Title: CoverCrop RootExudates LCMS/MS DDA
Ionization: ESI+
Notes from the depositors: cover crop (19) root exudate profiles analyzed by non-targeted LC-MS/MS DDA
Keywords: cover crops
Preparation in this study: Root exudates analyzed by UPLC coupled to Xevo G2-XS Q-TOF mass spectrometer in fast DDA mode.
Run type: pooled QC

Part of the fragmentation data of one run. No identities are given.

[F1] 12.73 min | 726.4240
726.4343 / 100,
414.3436 / 1

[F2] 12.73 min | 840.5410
840.5420 / 100,
465.4016 / 1,
545.8275 / 1

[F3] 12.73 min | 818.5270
818.5285 / 100,
818.4363 / 1

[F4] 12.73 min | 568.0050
175.1422 / 100,
166.0885 / 98,
533.3602 / 91,
550.4690 / 85,
281.1808 / 83,
529.0098 / 76,
131.0722 / 70,
426.2260 / 67,
124.0893 / 63,
509.4131 / 63,
302.0725 / 61,
465.3242 / 61,
165.1269 / 54,
311.3023 / 54,
381.0755 / 54,
523.2703 / 54,
531.4267 / 54,
366.0858 / 52,
379.8996 / 52,
494.5174 / 52,
240.1502 / 50,
423.2136 / 48,
526.0510 / 48

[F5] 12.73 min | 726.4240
726.4340 / 100

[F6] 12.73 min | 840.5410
840.5430 / 100,
823.1678 / 1,
615.0842 / 1

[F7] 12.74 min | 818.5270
818.5286 / 100,
539.0255 / 1

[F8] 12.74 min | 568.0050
416.2529 / 100,
464.4404 / 61,
557.8638 / 56,
470.4186 / 53,
527.3924 / 53,
475.3466 / 49,
232.1430 / 38,
538.8016 / 38,
89.0583 / 36,
431.2631 / 35,
379.8914 / 33,
270.2168 / 31,
116.0538 / 29,
444.8067 / 29,
448.7307 / 29,
465.6838 / 29,
131.0706 / 28,
273.9998 / 28,
482.9713 / 28,
510.2973 / 28

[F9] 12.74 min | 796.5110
796.5139 / 100,
348.2242 / 1

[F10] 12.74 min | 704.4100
704.4199 / 100,
483.0816 / 1

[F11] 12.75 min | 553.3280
317.2932 / 100,
504.1796 / 83,
176.0689 / 73,
275.1180 / 63,
539.8060 / 51,
460.2904 / 43,
474.3042 / 43,
454.4471 / 37,
536.5098 / 37,
541.9312 / 37,
89.0590 / 35,
226.1510 / 33,
117.0985 / 32,
369.0199 / 32,
178.1140 / 31,
312.8567 / 29,
523.5587 / 29,
166.0964 / 28,
255.1548 / 28,
257.1632 / 28,
375.3386 / 28,
437.4187 / 28,
517.2994 / 28,
540.9566 / 28,
196.1271 / 27,
283.8311 / 27,
518.3910 / 27

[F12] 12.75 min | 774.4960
774.5031 / 100,
774.5972 / 1,
774.9024 / 1

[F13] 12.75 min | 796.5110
796.5166 / 100,
796.8354 / 1

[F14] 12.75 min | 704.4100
704.4213 / 100,
703.9609 / 1,
704.5378 / 1

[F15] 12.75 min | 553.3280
535.4163 / 100,
357.2862 / 53,
299.2759 / 39,
430.4180 / 35,
470.6950 / 35,
147.0785 / 28,
297.1092 / 28,
326.7328 / 28,
327.2108 / 28,
146.9695 / 27,
232.1405 / 27,
201.1660 / 25,
281.2729 / 24,
337.2401 / 24,
536.5101 / 24,
193.0604 / 22,
315.1209 / 22,
425.8126 / 22

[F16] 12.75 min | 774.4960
774.5020 / 100

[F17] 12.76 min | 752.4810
752.4888 / 100

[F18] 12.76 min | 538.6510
538.6578 / 100,
498.2923 / 37,
497.2804 / 24,
498.2738 / 16,
413.3286 / 15,
497.3081 / 13,
442.2217 / 11,
89.0568 / 8,
331.7783 / 5,
86.0993 / 5,
385.1484 / 5,
230.1619 / 5,
95.0852 / 4,
337.1592 / 4,
283.2541 / 4,
503.4161 / 4,
420.1812 / 4,
260.9204 / 4,
283.1747 / 3,
475.2650 / 3,
508.9738 / 3,
117.0891 / 3,
266.2431 / 3,
281.1307 / 3,
469.3223 / 3,
522.4477 / 3

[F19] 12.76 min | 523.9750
177.1126 / 100,
229.1509 / 96,
479.2477 / 80,
370.0273 / 76,
315.8340 / 64,
454.2983 / 60,
125.1024 / 58,
222.1247 / 58,
483.3127 / 58,
72.0441 / 56,
257.1462 / 56,
405.3020 / 56,
520.7143 / 56,
131.0830 / 53,
240.9231 / 49,
380.2725 / 47,
404.1764 / 47,
490.4468 / 47,
403.1924 / 44,
441.1624 / 44,
206.8985 / 42,
403.6624 / 42,
97.1035 / 40,
235.0110 / 40,
325.2489 / 40,
378.8149 / 40

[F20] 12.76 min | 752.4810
752.4893 / 100

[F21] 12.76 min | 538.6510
498.2848 / 100,
497.2995 / 42,
497.2781 / 34,
181.1246 / 33,
147.1193 / 24,
415.8248 / 21,
184.0540 / 19,
497.2639 / 19,
413.3290 / 17,
499.2895 / 16,
235.1715 / 14,
423.2263 / 13,
480.7476 / 12,
491.9629 / 12,
515.2647 / 12,
257.2682 / 11,
460.3133 / 10,
477.4152 / 10,
532.4525 / 10,
95.0845 / 10,
413.3055 / 10

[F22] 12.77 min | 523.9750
240.9097 / 100,
241.1757 / 89,
461.3265 / 89,
312.9759 / 74,
443.2258 / 68,
133.0880 / 66,
185.1171 / 63,
258.9292 / 55,
424.2625 / 55,
511.5976 / 55,
401.1588 / 53,
97.0968 / 47,
413.2500 / 47

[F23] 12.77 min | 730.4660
730.4758 / 100,
730.4228 / 1

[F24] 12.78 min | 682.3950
369.0424 / 100,
144.0788 / 68,
678.1515 / 62

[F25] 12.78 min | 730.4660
730.4749 / 100

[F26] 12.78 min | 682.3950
302.0108 / 100,
567.5787 / 100,
166.0924 / 96

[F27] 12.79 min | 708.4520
708.4633 / 100

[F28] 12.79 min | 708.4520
708.4626 / 100

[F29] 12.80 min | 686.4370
686.4493 / 100

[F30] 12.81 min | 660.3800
144.0756 / 100,
166.0923 / 95

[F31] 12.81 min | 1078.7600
699.4657 / 100,
1060.7302 / 22,
700.4600 / 20,
1061.7507 / 17,
965.6534 / 12,
700.4863 / 11,
624.4573 / 10,
1061.7150 / 9,
966.6613 / 8,
852.5695 / 6,
1060.7631 / 6,
455.2981 / 5,
455.2845 / 5,
682.4474 / 5,
737.5348 / 5,
737.5637 / 4

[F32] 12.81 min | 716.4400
716.4479 / 100,
687.4476 / 2,
686.9594 / 1,
177.1109 / 1,
605.5821 / 1,
89.0609 / 1,
687.4774 / 1,
133.0859 / 1,
644.8616 / 1,
235.1631 / 1,
686.4639 / 1,
660.3899 / 1

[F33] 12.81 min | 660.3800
166.0889 / 100,
133.0932 / 96

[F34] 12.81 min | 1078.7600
699.4670 / 100,
700.4666 / 32,
1060.7319 / 20,
1061.7335 / 20,
455.2910 / 13,
965.6534 / 8,
965.6872 / 6,
624.4678 / 5,
1060.7635 / 5,
966.6679 / 4,
966.6378 / 4,
700.5049 / 4

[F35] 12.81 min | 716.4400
716.4500 / 100,
686.9539 / 3,
686.4515 / 2,
177.1142 / 2,
687.4630 / 1,
466.5665 / 1,
265.1767 / 1,
681.4176 / 1,
133.0872 / 1

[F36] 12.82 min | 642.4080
642.4229 / 100,
641.9365 / 1

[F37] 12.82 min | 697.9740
664.9430 / 100,
665.4605 / 56,
664.4180 / 46,
664.4363 / 35,
697.9784 / 34,
292.2394 / 22,
89.0635 / 18,
221.1431 / 11,
421.2501 / 11,
659.4441 / 11,
144.0759 / 10,
540.3809 / 9,
670.4501 / 8,
133.0791 / 8,
210.1178 / 8,
658.3795 / 8,
664.9113 / 8,
73.0693 / 8,
577.3217 / 7,
640.9257 / 7,
634.5012 / 7,
437.9687 / 7,
531.1447 / 7,
87.0491 / 6,
528.3301 / 6,
210.1053 / 6,
113.0589 / 6,
133.0923 / 6,
531.4686 / 6,
312.2973 / 6,
429.2556 / 6,
623.9400 / 6,
638.3912 / 6,
314.2404 / 5,
344.1848 / 5,
507.2722 / 5

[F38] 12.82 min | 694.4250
664.9397 / 100,
133.0860 / 90,
664.4318 / 76,
665.4376 / 61,
177.1097 / 49,
665.4583 / 49,
665.9370 / 30,
161.1212 / 28,
89.0567 / 28,
663.9897 / 27

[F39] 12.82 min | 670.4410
642.4247 / 100,
133.0893 / 31

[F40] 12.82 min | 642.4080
642.4235 / 100,
641.9348 / 1
